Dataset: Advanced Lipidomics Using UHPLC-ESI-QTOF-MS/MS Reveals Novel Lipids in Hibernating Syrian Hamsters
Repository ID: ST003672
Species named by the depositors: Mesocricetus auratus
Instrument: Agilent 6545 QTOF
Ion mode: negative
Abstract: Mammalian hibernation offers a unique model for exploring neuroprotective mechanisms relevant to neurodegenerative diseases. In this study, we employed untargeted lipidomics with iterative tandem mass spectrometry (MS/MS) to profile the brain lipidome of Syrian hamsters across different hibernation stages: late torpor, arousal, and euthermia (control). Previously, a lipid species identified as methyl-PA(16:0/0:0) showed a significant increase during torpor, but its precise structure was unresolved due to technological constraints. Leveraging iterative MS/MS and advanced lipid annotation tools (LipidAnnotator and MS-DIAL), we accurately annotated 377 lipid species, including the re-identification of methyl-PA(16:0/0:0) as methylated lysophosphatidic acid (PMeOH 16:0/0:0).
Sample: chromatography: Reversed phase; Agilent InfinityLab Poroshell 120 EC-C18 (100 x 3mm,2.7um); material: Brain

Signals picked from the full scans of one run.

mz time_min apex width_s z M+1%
813.550 8.53 4.5e2 15 - -
113.023 8.53 4.5e2 11 - -
471.279 8.54 5.8e2 60 - -
183.004 8.54 5.5e2 39 - -
439.378 8.56 5.7e2 85 - -
421.298 8.56 4.5e2 14 - -
368.361 8.56 4.4e2 41 - -
836.543 8.58 1.4e3 14 - -
889.633 8.58 6.9e2 7 - -
142.020 8.58 6.7e2 30 - -
1027.569 8.60 5.4e2 12 1 73
265.007 8.60 4.7e2 55 - -
751.527 8.62 1.4e3 9 1 58
470.278 8.62 1.4e3 93 - -
945.567 8.62 9.4e2 11 1 63
170.833 8.62 6.3e2 52 - -
681.530 8.62 5.5e2 39 - -
776.580 8.62 5.4e2 7 - -
699.488 8.62 4.3e2 12 - -
180.940 8.63 5.2e2 31 - -
325.310 8.63 4.4e2 54 - -
427.017 8.69 6.7e2 53 - -
858.525 8.69 5.5e2 19 - -
889.581 8.69 4.9e2 13 - -
337.235 8.69 4.3e2 26 - -
126.058 8.70 6.7e2 9 - -
838.545 8.70 5.7e2 14 - -
369.301 8.72 6.0e2 26 - -
455.277 8.72 5.1e2 18 - -
237.080 8.72 4.7e2 11 - -
695.546 8.74 4.9e2 32 - -
808.592 8.75 3.1e3 8 1 41
966.610 8.75 2.0e3 10 1 57
468.281 8.75 1.8e3 19 - -
997.012 8.75 1.0e3 53 - -
824.509 8.75 7.4e2 7 - -
768.578 8.75 6.3e2 8 - -
1112.582 8.75 6.2e2 10 - -
156.943 8.75 6.0e2 100 - -
826.546 8.75 5.8e2 10 - -
519.281 8.75 5.5e2 81 - -
827.550 8.75 5.1e2 6 - -
902.565 8.77 1.8e3 8 1 72
827.601 8.77 1.6e3 8 - -
788.586 8.77 1.6e3 8 1 54
824.586 8.77 1.5e3 11 1 63
874.534 8.77 1.4e3 7 1 67
132.923 8.77 5.6e2 46 - -
1070.594 8.77 5.5e2 12 1 73
822.510 8.77 5.4e2 9 - -
842.615 8.77 4.7e2 5 - -
862.518 8.77 4.3e2 7 - -
988.591 8.78 1.4e3 10 1 61
906.590 8.78 1.1e3 8 1 71
764.522 8.78 9.5e2 10 1 71
813.569 8.78 5.3e2 13 - -
870.644 8.78 5.2e2 6 - -
804.546 8.78 4.5e2 10 - -
199.170 8.80 4.4e2 23 - -
904.617 8.83 1.1e3 10 1 58
102.931 8.83 5.7e2 71 - -
748.528 8.85 1.1e3 10 1 61
116.972 8.85 5.8e2 30 - -
228.938 8.87 6.4e2 8 - -
61.989 8.88 3.1e3 95 - -
158.975 8.88 8.7e2 18 - -
352.998 8.88 5.6e2 27 - -
158.938 8.88 5.0e2 23 - -
696.487 8.90 7.8e2 8 1 67
130.944 8.90 5.3e2 9 - -
147.004 8.91 1.1e3 63 - -
668.455 8.91 7.6e2 9 1 67
618.428 8.91 7.3e2 7 1 61
616.430 8.91 6.4e2 10 1 53
805.521 8.91 5.1e2 4 - -
582.508 8.91 4.4e2 10 - -
722.512 8.93 3.2e3 10 1 48
820.774 8.93 6.7e2 8 1 69
804.515 8.93 5.7e2 7 - -
180.975 8.95 6.7e2 47 - -
621.522 8.96 1.7e3 10 - -
84.011 8.96 1.4e3 9 - -
792.744 8.96 6.6e2 8 1 67
145.050 8.96 5.8e2 25 - -
453.393 8.96 5.6e2 13 - -
701.511 8.98 1.3e3 11 1 57
830.490 8.98 8.2e2 8 - -
975.599 8.98 7.1e2 7 1 74
752.522 8.98 6.3e2 10 1 60
419.301 8.98 5.4e2 27 - -
253.216 8.98 4.6e2 31 - -
185.081 8.98 4.6e2 20 - -
1035.620 8.99 3.0e3 7 1 50
893.597 8.99 1.6e3 7 1 46
1117.623 8.99 1.3e3 6 1 51
897.609 8.99 1.0e3 8 1 53
836.577 8.99 6.3e2 8 - -
847.569 8.99 5.9e2 10 - -
1057.603 8.99 5.7e2 6 - -
1199.627 8.99 4.9e2 6 - -
